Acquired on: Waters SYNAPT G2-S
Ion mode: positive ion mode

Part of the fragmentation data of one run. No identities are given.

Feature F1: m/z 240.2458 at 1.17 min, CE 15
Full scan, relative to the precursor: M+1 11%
High: m/z 240.244
Mid: m/z 56.959 / 58.089 / 126.836 / 140.957 / 168.112 / 176.921
Low: m/z 77.909 / 81.063 / 151.820

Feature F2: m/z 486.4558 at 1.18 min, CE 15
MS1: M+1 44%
High: m/z 394.404 / 486.456
Mid: m/z 240.246 / 395.408
Low: m/z 212.221 / 226.240 / 274.762 / 365.117 / 395.397 / 409.111

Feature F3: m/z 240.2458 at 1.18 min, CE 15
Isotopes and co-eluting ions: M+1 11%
High: m/z 240.248
Low: m/z 81.063 / 117.057 / 162.087 / 166.072 / 167.055 / 189.019 / 198.081 / 213.015 / 221.146

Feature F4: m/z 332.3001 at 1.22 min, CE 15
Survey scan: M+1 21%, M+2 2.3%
High: m/z 332.300
Mid: m/z 91.046 / 240.246
Low: m/z 92.049 / 241.249

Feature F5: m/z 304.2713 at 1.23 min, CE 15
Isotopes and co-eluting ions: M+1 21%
High: m/z 212.218 / 304.271
Mid: m/z 91.046
Low: m/z 92.048 / 158.962 / 175.119 / 213.219 / 214.218 / 250.945 / 266.965

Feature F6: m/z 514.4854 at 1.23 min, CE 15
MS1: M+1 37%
High: m/z 514.486
Mid: m/z 240.246 / 422.430 / 423.435
Low: m/z 227.233 / 320.115 / 332.110 / 375.089 / 423.427 / 498.874

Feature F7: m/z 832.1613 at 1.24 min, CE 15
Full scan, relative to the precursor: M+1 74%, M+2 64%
High: m/z 281.026 / 355.036
Mid: m/z 147.052 / 221.063 / 266.974 / 282.023 / 340.985 / 356.038 / 832.164
Low: m/z 266.980

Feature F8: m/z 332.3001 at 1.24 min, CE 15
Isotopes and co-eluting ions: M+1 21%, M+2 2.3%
High: m/z 332.300
Mid: m/z 91.046 / 240.246
Low: m/z 92.049 / 241.250

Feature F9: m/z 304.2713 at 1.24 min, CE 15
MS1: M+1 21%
High: m/z 304.271
Mid: m/z 91.046 / 212.216
Low: m/z 97.092 / 133.089 / 213.222 / 214.220 / 268.950 / 269.001 / 286.073

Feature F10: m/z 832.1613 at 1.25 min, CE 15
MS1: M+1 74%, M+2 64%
High: m/z 221.064 / 281.024 / 340.984 / 355.036
Mid: m/z 266.975 / 326.937 / 356.034 / 356.041 / 357.036 / 832.158

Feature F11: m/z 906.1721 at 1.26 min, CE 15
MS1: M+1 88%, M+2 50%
High: m/z 340.985 / 355.035 / 429.045 / 430.047 / 906.172
Mid: m/z 221.063 / 266.975 / 281.025 / 341.982 / 356.034

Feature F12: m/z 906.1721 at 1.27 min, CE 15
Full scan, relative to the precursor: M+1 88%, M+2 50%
High: m/z 221.064 / 281.025 / 340.987 / 355.035 / 429.048
Mid: m/z 207.011 / 341.985 / 342.985 / 431.044 / 906.168

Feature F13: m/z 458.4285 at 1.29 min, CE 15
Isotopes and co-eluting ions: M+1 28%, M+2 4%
High: m/z 366.375 / 458.427
Mid: m/z 212.218 / 367.377
Low: m/z 91.048 / 199.205 / 213.221 / 364.884 / 373.098 / 453.283

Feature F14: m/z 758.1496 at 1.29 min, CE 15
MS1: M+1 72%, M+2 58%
High: m/z 281.024
Mid: m/z 147.053 / 221.065 / 283.023 / 326.934 / 340.983 / 341.986 / 355.037 / 503.060 / 758.149

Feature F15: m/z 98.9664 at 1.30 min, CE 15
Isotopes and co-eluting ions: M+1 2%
High: m/z 93.334 / 94.769

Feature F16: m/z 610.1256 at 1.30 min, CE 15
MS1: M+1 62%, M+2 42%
High: m/z 266.972 / 355.035
Mid: m/z 147.052 / 221.063 / 266.978 / 281.026 / 356.033 / 356.043 / 400.942 / 401.947

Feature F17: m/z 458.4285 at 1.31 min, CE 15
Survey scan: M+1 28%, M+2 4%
High: m/z 366.374 / 458.429
Mid: m/z 212.218
Low: m/z 58.060 / 112.889 / 114.884 / 198.197 / 198.205 / 367.376 / 367.386

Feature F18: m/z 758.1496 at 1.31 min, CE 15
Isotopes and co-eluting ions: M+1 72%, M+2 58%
High: m/z 281.024
Mid: m/z 207.013 / 221.064 / 340.985
Low: m/z 147.052 / 282.027 / 326.933 / 341.988 / 504.059 / 758.146

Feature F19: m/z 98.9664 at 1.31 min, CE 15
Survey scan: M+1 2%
High: m/z 97.766

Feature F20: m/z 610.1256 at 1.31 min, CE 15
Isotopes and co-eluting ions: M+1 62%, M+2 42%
High: m/z 266.975 / 281.024 / 355.032 / 355.040
Mid: m/z 221.065 / 267.975 / 356.034 / 356.041 / 400.950 / 610.124

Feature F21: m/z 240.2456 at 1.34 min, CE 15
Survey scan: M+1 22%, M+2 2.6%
High: m/z 240.246
Mid: m/z 172.097
Low: m/z 98.971 / 116.988 / 123.079 / 144.995 / 187.068 / 195.865 / 202.058 / 223.281

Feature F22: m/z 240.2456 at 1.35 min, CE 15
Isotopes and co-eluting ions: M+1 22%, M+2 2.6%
High: m/z 240.244
Mid: m/z 158.964
Low: m/z 140.955 / 150.078 / 223.055

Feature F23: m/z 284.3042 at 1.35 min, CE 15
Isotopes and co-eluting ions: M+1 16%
High: m/z 284.302
Low: m/z 57.076 / 110.975 / 159.972 / 162.011 / 188.086 / 211.097 / 215.930 / 227.071 / 272.007

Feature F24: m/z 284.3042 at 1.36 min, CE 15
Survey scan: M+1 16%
High: m/z 284.305
Low: m/z 174.086 / 184.094 / 186.954 / 209.117 / 228.134 / 235.158 / 242.049 / 253.940 / 267.075

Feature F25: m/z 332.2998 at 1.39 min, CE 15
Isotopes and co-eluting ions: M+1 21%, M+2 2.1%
High: m/z 240.246 / 332.300
Mid: m/z 91.046
Low: m/z 92.049 / 241.249

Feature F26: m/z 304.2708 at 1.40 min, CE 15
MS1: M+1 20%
High: m/z 91.046 / 212.217 / 304.271
Low: m/z 92.047 / 198.158 / 213.218 / 213.229 / 244.062 / 250.943 / 261.131

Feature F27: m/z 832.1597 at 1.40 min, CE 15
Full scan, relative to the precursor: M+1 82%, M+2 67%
High: m/z 281.023 / 355.037
Mid: m/z 147.052 / 221.064 / 266.974 / 283.024 / 340.985 / 356.037 / 357.032 / 832.160

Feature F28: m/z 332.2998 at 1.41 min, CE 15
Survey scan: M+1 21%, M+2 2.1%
High: m/z 240.246 / 332.300
Mid: m/z 91.046
Low: m/z 92.049 / 241.248

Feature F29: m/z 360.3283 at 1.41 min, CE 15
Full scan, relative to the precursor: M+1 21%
High: m/z 360.329
Mid: m/z 268.275
Low: m/z 91.046 / 92.051 / 103.045 / 203.997 / 268.750 / 269.277 / 270.284 / 317.778

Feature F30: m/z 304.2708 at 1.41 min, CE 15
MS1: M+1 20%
High: m/z 212.217 / 304.272
Mid: m/z 91.046
Low: m/z 58.062 / 92.050 / 182.944 / 184.811 / 213.220 / 232.256 / 290.079

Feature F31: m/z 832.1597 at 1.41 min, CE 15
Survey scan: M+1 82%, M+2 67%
High: m/z 281.025 / 355.037
Mid: m/z 147.053 / 221.063 / 266.974 / 340.983 / 356.037 / 357.037 / 832.160
Low: m/z 328.929

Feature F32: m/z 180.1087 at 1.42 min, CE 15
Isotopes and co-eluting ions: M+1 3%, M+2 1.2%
High: m/z 135.055
Mid: m/z 98.967
Low: m/z 65.043 / 66.048 / 74.917 / 84.949 / 86.998 / 133.892 / 136.054 / 154.068

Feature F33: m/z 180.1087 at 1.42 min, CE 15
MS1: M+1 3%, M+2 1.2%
High: m/z 135.056
Low: m/z 57.036 / 75.889 / 82.006 / 98.966 / 98.971 / 99.969 / 127.040 / 137.092 / 166.810

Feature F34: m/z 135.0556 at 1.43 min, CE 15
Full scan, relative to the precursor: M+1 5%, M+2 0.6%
High: m/z 53.038 / 82.047
Mid: m/z 70.922 / 72.013 / 75.989 / 81.061 / 83.887 / 86.995 / 94.889 / 106.881

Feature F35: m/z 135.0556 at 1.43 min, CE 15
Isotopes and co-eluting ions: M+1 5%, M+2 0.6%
High: m/z 112.341
Mid: m/z 62.721 / 135.053
Low: m/z 74.652 / 75.258 / 102.738 / 111.346 / 122.705

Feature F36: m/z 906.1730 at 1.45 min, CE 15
High: m/z 281.026 / 355.036 / 429.047 / 906.170
Mid: m/z 147.053 / 221.065 / 266.974 / 340.982 / 357.034 / 430.045

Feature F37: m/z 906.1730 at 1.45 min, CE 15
High: m/z 221.063 / 340.984 / 355.037 / 429.048
Mid: m/z 207.014 / 281.025 / 340.990 / 430.049 / 431.053 / 906.171

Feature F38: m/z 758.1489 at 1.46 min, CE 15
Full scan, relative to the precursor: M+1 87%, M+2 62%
High: m/z 281.025
Mid: m/z 221.063 / 340.986 / 429.049 / 503.057
Low: m/z 147.054 / 207.013 / 282.020 / 414.996 / 758.142

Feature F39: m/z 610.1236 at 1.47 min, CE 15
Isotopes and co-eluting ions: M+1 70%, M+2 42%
High: m/z 355.036
Mid: m/z 221.064 / 266.978 / 268.970 / 326.934 / 356.032 / 357.032 / 400.943 / 401.943 / 610.123

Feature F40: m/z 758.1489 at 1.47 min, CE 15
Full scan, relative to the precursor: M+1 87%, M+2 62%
High: m/z 281.025
Mid: m/z 147.052 / 207.012 / 207.017 / 221.064 / 340.985 / 355.039 / 429.047 / 503.060 / 758.148

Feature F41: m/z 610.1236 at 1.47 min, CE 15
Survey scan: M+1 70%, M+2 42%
High: m/z 281.023 / 355.037 / 356.039
Mid: m/z 147.052 / 221.059 / 221.067 / 266.974 / 282.026 / 357.033 / 400.945

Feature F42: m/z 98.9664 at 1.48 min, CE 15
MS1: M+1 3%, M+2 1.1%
High: m/z 64.925 / 67.057 / 68.005 / 70.006 / 71.028 / 96.116 / 96.979
Mid: m/z 55.982 / 73.044 / 91.931

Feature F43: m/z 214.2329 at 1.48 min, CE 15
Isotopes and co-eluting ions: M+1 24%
High: m/z 214.232
Mid: m/z 123.106 / 142.061 / 145.053 / 178.949
Low: m/z 148.182 / 198.030 / 203.944

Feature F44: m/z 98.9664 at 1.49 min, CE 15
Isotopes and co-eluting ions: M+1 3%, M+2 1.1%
High: m/z 66.801

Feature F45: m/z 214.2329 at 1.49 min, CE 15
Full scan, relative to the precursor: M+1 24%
High: m/z 118.029 / 150.999

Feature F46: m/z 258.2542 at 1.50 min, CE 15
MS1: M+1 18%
High: m/z 53.019 / 127.944 / 152.029 / 157.076 / 159.204 / 159.878 / 183.790 / 194.242 / 211.942 / 213.050

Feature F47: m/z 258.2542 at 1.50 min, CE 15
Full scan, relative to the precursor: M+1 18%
High: m/z 111.911 / 121.023 / 258.253
Mid: m/z 83.078 / 93.956 / 98.113 / 146.056 / 200.124 / 212.796 / 227.035

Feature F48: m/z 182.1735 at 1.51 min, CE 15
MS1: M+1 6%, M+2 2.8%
High: m/z 127.055 / 149.068 / 154.923 / 167.141 / 182.173
Mid: m/z 61.030 / 64.988 / 70.968 / 78.007 / 177.165

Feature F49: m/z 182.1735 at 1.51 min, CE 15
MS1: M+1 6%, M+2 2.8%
High: m/z 83.078 / 102.961 / 137.082 / 137.092 / 166.087 / 169.804
Mid: m/z 72.107 / 110.052 / 150.012 / 167.139

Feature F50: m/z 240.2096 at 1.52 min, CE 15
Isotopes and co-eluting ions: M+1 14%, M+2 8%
High: m/z 57.937 / 67.032 / 78.060 / 96.908 / 109.091 / 110.894 / 133.079 / 146.922 / 157.976 / 240.209

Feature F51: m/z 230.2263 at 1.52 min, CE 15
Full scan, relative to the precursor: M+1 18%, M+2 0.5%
High: m/z 108.045 / 152.047 / 161.032 / 161.058 / 171.059
Mid: m/z 151.087 / 160.891 / 185.087 / 213.095 / 230.225

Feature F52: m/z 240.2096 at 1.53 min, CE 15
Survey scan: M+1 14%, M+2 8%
High: m/z 84.071 / 98.964 / 113.123 / 223.194 / 240.209
Mid: m/z 111.108 / 139.071 / 140.957 / 195.026 / 213.085

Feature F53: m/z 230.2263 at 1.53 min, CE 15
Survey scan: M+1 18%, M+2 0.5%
High: m/z 230.226
Mid: m/z 94.992 / 133.065 / 148.073 / 187.102 / 189.097 / 204.066

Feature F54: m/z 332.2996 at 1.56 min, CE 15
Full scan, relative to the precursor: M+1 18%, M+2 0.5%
High: m/z 240.247 / 332.299
Mid: m/z 99.123 / 116.145 / 213.917 / 241.251 / 261.059 / 278.323 / 299.975 / 315.132

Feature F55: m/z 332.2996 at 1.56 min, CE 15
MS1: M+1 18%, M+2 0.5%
High: m/z 332.300
Mid: m/z 240.245
Low: m/z 91.048 / 144.070 / 183.015 / 183.020 / 228.059 / 236.736 / 262.061 / 262.070

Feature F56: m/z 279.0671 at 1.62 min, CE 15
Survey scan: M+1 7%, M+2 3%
High: m/z 201.028
Mid: m/z 171.020 / 174.148 / 186.076 / 219.915 / 279.064 / 279.070
Low: m/z 201.021 / 202.030 / 202.206

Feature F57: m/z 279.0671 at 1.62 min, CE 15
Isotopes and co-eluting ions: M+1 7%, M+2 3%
High: m/z 201.027 / 279.065
Mid: m/z 171.015 / 253.232
Low: m/z 94.994 / 105.061 / 218.039 / 222.120 / 259.029 / 277.026

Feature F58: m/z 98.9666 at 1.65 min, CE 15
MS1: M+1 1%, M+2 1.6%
High: m/z 64.058 / 69.924
Mid: m/z 50.902 / 53.949 / 54.895 / 64.061 / 92.041

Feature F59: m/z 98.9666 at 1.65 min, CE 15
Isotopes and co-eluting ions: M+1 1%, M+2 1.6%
High: m/z 57.591 / 74.511 / 90.209
Mid: m/z 64.147 / 85.388 / 86.337 / 86.376

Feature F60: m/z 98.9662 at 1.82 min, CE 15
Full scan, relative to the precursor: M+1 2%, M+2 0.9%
High: m/z 60.018 / 64.932
Mid: m/z 51.930 / 59.980 / 70.041 / 73.884 / 94.972

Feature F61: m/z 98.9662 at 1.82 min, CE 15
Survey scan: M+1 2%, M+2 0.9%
High: m/z 53.667 / 55.306 / 72.469 / 89.037
Mid: m/z 50.084 / 52.385 / 63.667 / 68.664

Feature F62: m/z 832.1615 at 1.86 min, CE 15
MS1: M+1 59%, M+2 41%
High: m/z 281.026 / 355.036
Mid: m/z 147.051 / 207.015 / 221.063 / 266.975 / 340.986 / 341.984 / 357.035 / 832.164

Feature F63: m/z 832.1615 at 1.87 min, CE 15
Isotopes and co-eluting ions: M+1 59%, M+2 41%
High: m/z 281.023 / 355.036
Mid: m/z 147.051 / 207.012 / 221.064 / 340.987 / 356.038 / 357.034 / 832.152 / 832.170

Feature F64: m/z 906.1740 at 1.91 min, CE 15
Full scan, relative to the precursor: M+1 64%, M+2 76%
High: m/z 281.023 / 340.985 / 355.037 / 429.048
Mid: m/z 221.062 / 266.971 / 341.991 / 356.039 / 430.045 / 602.675

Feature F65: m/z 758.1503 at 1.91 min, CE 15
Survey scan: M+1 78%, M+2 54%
High: m/z 281.025
Mid: m/z 221.064 / 282.025 / 340.983 / 340.990 / 414.997 / 429.048 / 758.147
Low: m/z 207.013 / 503.061

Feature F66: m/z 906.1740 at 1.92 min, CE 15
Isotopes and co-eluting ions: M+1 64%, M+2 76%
High: m/z 281.026 / 340.987 / 355.036 / 429.048
Mid: m/z 73.039 / 207.011 / 221.064 / 266.975 / 356.033 / 906.174

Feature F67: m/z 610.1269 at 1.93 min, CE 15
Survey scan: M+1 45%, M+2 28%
High: m/z 355.037
Mid: m/z 73.040 / 147.053 / 221.065 / 266.974 / 267.971 / 281.026 / 355.025 / 356.032 / 400.949

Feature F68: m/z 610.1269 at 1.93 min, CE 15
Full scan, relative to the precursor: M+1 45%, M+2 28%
High: m/z 355.035
Mid: m/z 250.942 / 266.973 / 268.972 / 281.021 / 281.027 / 356.036
Low: m/z 222.065 / 259.129 / 610.125

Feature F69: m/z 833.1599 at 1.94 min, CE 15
High: m/z 221.063 / 281.023 / 355.036
Mid: m/z 267.972 / 283.023 / 340.986 / 356.039
Low: m/z 147.050 / 341.984 / 415.001

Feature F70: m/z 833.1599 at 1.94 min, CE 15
High: m/z 355.036
Mid: m/z 221.063 / 266.974 / 281.027 / 282.026 / 356.043 / 833.169
Low: m/z 147.052 / 283.024 / 357.035

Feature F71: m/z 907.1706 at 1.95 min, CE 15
High: m/z 281.024 / 429.049 / 907.176
Mid: m/z 207.014 / 221.062 / 340.986 / 355.031 / 355.040 / 356.038 / 431.046

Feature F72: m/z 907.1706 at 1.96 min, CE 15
High: m/z 221.064 / 281.024 / 340.984 / 355.036 / 429.048 / 430.045 / 907.179
Mid: m/z 73.041 / 207.011 / 341.984

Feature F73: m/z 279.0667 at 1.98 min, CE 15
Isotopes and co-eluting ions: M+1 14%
High: m/z 201.027 / 279.067
Mid: m/z 153.057 / 154.063 / 171.020 / 173.038 / 201.034 / 202.033 / 255.095 / 268.132

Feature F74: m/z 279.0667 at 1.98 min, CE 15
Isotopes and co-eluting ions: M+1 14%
High: m/z 201.027
Mid: m/z 173.036 / 279.066
Low: m/z 109.066 / 122.990 / 172.216 / 173.142 / 202.033 / 207.205 / 223.159

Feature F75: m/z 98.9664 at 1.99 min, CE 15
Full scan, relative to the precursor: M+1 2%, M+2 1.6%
High: m/z 74.057 / 96.895
Mid: m/z 64.918 / 69.013 / 87.083

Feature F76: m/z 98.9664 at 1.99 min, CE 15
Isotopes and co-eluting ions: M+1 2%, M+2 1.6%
High: m/z 68.663 / 78.347

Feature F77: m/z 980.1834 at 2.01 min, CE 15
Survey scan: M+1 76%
High: m/z 221.064 / 281.023 / 340.986 / 355.037 / 429.048 / 980.185
Mid: m/z 207.015 / 282.025 / 341.983 / 356.037

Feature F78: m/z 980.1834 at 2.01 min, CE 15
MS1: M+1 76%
High: m/z 281.023 / 340.985
Mid: m/z 207.013 / 221.062 / 355.036 / 429.047 / 430.048 / 503.054 / 503.064 / 980.192

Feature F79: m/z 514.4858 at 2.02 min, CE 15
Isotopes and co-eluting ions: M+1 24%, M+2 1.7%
High: m/z 514.486
Mid: m/z 240.246 / 422.433 / 423.430
Low: m/z 226.226 / 226.237 / 227.234 / 253.919 / 306.103 / 326.869

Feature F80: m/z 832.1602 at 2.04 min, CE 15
High: m/z 281.024 / 355.035
Mid: m/z 221.063 / 266.979 / 282.023 / 356.036 / 357.034 / 832.157
Low: m/z 266.971 / 429.043

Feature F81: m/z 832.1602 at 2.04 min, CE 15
High: m/z 281.024 / 355.035
Mid: m/z 73.041 / 207.013 / 221.062 / 266.974 / 282.025 / 340.986 / 356.036 / 357.034

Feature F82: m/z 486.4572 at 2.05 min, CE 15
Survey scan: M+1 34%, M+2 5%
High: m/z 486.461
Mid: m/z 240.247 / 394.404 / 395.404
Low: m/z 238.110 / 305.067 / 308.701 / 316.747 / 396.414 / 410.015

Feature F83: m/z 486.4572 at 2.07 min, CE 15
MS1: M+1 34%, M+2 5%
High: m/z 486.457
Mid: m/z 394.403 / 395.411
Low: m/z 91.044 / 212.213 / 212.219 / 240.246 / 361.103 / 381.189 / 396.408

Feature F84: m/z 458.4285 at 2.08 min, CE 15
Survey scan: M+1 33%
High: m/z 458.429
Mid: m/z 212.218 / 366.374
Low: m/z 198.201 / 200.152 / 213.219 / 367.373 / 380.869 / 410.793 / 419.998

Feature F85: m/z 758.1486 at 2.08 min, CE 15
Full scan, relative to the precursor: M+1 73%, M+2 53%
High: m/z 281.024
Mid: m/z 147.052 / 207.012 / 221.064 / 282.025 / 340.987 / 355.034 / 414.995 / 758.147
Low: m/z 283.023

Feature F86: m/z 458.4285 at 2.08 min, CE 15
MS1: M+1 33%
High: m/z 366.376 / 458.428
Mid: m/z 212.218
Low: m/z 58.060 / 91.047 / 154.110 / 327.046 / 333.125 / 341.757 / 367.375

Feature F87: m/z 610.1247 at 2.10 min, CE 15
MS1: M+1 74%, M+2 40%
High: m/z 221.064 / 266.973 / 281.024 / 355.032 / 355.040 / 356.036 / 357.033
Mid: m/z 73.039 / 147.052 / 400.947

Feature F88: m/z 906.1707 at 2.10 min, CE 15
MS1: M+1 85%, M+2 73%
High: m/z 221.065 / 281.023 / 340.987 / 355.035 / 429.047 / 906.173
Mid: m/z 207.014 / 266.975 / 356.036 / 430.050

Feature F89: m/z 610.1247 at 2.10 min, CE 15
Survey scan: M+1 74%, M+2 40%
High: m/z 266.974 / 355.037
Mid: m/z 221.063 / 281.024 / 282.026 / 356.035 / 357.033 / 400.948
Low: m/z 221.067 / 267.977

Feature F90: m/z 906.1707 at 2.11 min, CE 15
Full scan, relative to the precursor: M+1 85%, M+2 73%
High: m/z 340.984 / 355.037 / 906.172
Mid: m/z 207.012 / 221.064 / 266.975 / 281.026 / 342.987 / 357.031 / 429.047

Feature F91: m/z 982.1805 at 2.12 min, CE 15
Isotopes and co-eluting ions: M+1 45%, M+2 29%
High: m/z 221.065 / 281.024 / 982.185
Mid: m/z 207.013 / 282.023 / 340.985 / 341.983 / 355.036 / 429.046 / 430.044

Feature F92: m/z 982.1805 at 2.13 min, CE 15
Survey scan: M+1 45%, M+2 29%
High: m/z 281.025 / 340.985 / 429.049 / 982.185
Mid: m/z 147.051 / 221.063 / 282.022 / 283.021 / 341.987 / 355.035

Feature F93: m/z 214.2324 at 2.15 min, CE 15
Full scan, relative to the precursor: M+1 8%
High: m/z 214.230 / 214.235
Mid: m/z 100.048 / 120.064 / 121.096 / 139.900
Low: m/z 70.893 / 95.021 / 138.930 / 144.079

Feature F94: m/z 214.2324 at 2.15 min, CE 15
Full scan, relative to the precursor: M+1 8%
High: m/z 132.059 / 154.051 / 170.100 / 174.103 / 202.224 / 214.231
Mid: m/z 133.062 / 200.875 / 206.806

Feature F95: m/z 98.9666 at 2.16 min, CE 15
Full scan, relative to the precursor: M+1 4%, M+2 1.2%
High: m/z 63.067 / 64.054 / 74.994 / 81.878 / 85.090 / 86.069 / 94.123
Mid: m/z 52.922 / 60.072 / 61.996

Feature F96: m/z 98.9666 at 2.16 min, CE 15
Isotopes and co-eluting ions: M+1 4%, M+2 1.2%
High: m/z 58.642
Mid: m/z 56.553 / 68.821 / 72.436

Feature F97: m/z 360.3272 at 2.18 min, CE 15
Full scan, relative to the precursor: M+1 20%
High: m/z 268.277 / 360.327
Mid: m/z 73.108 / 78.092 / 141.077 / 213.204 / 227.845 / 269.279 / 316.938 / 344.121

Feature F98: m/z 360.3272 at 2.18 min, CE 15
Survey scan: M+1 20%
High: m/z 268.275 / 360.329
Mid: m/z 348.882 / 360.324
Low: m/z 140.183 / 181.819 / 187.114 / 254.265 / 262.065 / 286.307

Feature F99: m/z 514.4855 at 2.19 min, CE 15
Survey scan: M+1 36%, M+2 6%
High: m/z 422.432 / 514.484
Mid: m/z 240.248 / 423.437
Low: m/z 226.233 / 241.246 / 241.252 / 268.276 / 424.437 / 425.441

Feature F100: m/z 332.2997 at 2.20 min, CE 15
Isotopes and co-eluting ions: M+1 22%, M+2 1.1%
High: m/z 240.247 / 332.296
Mid: m/z 91.047 / 272.324
Low: m/z 81.064 / 109.850 / 138.055 / 160.058 / 203.093 / 241.246

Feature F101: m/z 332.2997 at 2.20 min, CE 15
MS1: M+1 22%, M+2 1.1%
High: m/z 332.297
Mid: m/z 240.246 / 294.743
Low: m/z 91.047 / 148.099 / 175.096 / 198.029 / 207.061 / 232.090 / 240.239

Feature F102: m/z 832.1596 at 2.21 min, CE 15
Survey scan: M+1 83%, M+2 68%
High: m/z 281.024 / 355.036
Mid: m/z 221.063 / 266.974 / 282.027 / 340.985 / 356.039 / 357.036 / 414.995 / 832.156

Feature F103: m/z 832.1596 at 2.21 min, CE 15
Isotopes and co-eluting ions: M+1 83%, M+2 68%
High: m/z 221.064 / 281.024 / 340.985 / 355.038
Mid: m/z 147.054 / 207.014 / 266.973 / 282.025 / 356.034 / 357.034

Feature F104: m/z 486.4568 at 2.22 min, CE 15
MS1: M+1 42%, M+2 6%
High: m/z 394.405 / 486.457
Mid: m/z 240.247 / 395.404
Low: m/z 91.047 / 198.202 / 212.218 / 356.131 / 394.395 / 396.418

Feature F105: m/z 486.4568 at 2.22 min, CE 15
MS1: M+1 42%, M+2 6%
High: m/z 486.458
Mid: m/z 394.404
Low: m/z 58.060 / 91.046 / 212.218 / 213.217 / 226.234 / 240.246 / 395.393 / 395.406

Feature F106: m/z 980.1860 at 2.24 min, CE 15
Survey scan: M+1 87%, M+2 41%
High: m/z 221.064 / 281.027 / 340.984 / 355.036 / 429.049
Mid: m/z 207.013 / 326.933 / 430.053 / 980.178 / 980.193

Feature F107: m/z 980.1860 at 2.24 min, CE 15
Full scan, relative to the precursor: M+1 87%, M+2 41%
High: m/z 281.025
Mid: m/z 73.040 / 207.013 / 221.062 / 282.027 / 340.985 / 355.039 / 429.046 / 503.054 / 980.187

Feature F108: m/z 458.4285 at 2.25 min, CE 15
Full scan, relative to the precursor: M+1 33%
High: m/z 366.374 / 458.429
Mid: m/z 212.217
Low: m/z 58.061 / 91.046 / 157.835 / 212.221 / 213.220 / 367.378 / 368.386

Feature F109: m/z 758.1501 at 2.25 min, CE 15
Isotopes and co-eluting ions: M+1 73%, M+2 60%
High: m/z 281.025
Mid: m/z 221.065 / 282.023 / 340.984 / 341.987 / 414.998 / 503.058 / 758.145
Low: m/z 147.052 / 355.036

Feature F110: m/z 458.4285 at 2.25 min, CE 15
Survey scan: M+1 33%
High: m/z 366.373 / 458.429
Mid: m/z 212.217 / 367.377
Low: m/z 91.046 / 112.885 / 198.204 / 337.789 / 366.395 / 371.388

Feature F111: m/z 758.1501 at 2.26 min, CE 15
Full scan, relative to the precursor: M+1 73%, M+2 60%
High: m/z 281.025
Mid: m/z 147.052 / 207.013 / 221.063 / 282.025 / 283.023 / 340.986 / 355.038 / 758.148
Low: m/z 503.054

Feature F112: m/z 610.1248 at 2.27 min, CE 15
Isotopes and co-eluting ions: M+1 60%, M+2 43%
High: m/z 266.974 / 281.024 / 355.036 / 356.037
Mid: m/z 92.005 / 147.054 / 221.065 / 267.973 / 357.033
Low: m/z 149.032

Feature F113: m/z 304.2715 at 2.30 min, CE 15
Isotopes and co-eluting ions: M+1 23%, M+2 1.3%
High: m/z 212.219 / 304.272
Mid: m/z 91.046 / 142.184 / 212.214 / 266.973
Low: m/z 61.945 / 113.971 / 179.077 / 204.878

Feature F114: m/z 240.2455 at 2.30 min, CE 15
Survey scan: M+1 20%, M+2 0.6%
High: m/z 240.245
Mid: m/z 98.965 / 159.080 / 166.086
Low: m/z 121.052 / 137.033 / 186.085 / 186.205 / 203.142 / 224.061

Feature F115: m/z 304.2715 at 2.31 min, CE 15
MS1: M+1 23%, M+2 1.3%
High: m/z 212.219 / 304.269
Mid: m/z 91.046 / 212.224
Low: m/z 58.060 / 134.930 / 186.955 / 213.219 / 257.794 / 298.707

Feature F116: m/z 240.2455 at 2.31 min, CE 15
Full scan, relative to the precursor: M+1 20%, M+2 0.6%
High: m/z 240.245
Mid: m/z 117.935 / 140.128 / 158.969 / 213.016
Low: m/z 98.968 / 140.958 / 182.079 / 214.935 / 223.075

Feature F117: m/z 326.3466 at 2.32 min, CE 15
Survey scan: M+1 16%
High: m/z 257.300 / 326.345
Mid: m/z 119.135 / 124.857 / 168.188 / 186.204 / 186.210 / 186.959 / 231.060 / 262.106

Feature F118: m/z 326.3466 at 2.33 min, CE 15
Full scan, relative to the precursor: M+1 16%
High: m/z 326.348
Mid: m/z 186.204
Low: m/z 146.084 / 199.027 / 219.843 / 240.244 / 244.027 / 268.064 / 274.978 / 313.980
